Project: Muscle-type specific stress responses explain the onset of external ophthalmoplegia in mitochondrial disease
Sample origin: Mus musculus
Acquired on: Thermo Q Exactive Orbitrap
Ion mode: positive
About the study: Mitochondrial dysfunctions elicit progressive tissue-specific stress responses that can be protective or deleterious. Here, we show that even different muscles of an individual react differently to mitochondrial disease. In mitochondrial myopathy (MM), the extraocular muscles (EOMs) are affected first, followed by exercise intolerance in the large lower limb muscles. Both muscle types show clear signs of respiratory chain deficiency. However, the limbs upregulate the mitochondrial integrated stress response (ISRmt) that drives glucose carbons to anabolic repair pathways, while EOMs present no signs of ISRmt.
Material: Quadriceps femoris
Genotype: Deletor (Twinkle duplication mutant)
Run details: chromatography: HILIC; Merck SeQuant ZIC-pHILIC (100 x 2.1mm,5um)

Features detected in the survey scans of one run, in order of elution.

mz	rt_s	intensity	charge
137.088	425	1.0e6	-
159.028	425	9.3e5	-
137.038	425	9.3e5	-
150.064	425	8.1e5	-
151.058	425	8.1e5	-
56.050	425	7.3e5	-
102.128	425	5.3e5	-
151.056	425	5.2e5	-
502.158	425	5.0e5	-
134.031	425	4.9e5	-
59.684	425	4.7e5	-
150.108	425	3.7e5	-
160.062	425	3.2e5	-
597.107	425	3.2e5	-
150.076	425	3.0e5	-
480.176	425	3.0e5	-
150.009	425	2.7e5	-
165.076	425	2.6e5	-
105.037	425	2.1e5	-
151.097	425	1.7e5	-
270.085	426	1.5e6	-
222.126	426	1.5e6	-
150.053	426	8.7e5	-
581.133	426	7.7e5	-
137.090	426	6.6e5	-
137.055	426	6.0e5	-
391.026	426	4.8e5	-
314.056	426	3.9e5	-
292.067	426	3.9e5	-
67.029	426	2.3e5	-
186.222	426	2.1e5	-
137.051	427	2.4e6	-
182.103	427	1.1e6	-
150.065	427	8.7e5	-
85.028	427	8.4e5	-
61.011	427	8.1e5	-
491.254	427	6.6e5	1
62.036	427	2.7e5	-
234.134	427	2.3e5	-
213.094	427	2.1e5	-
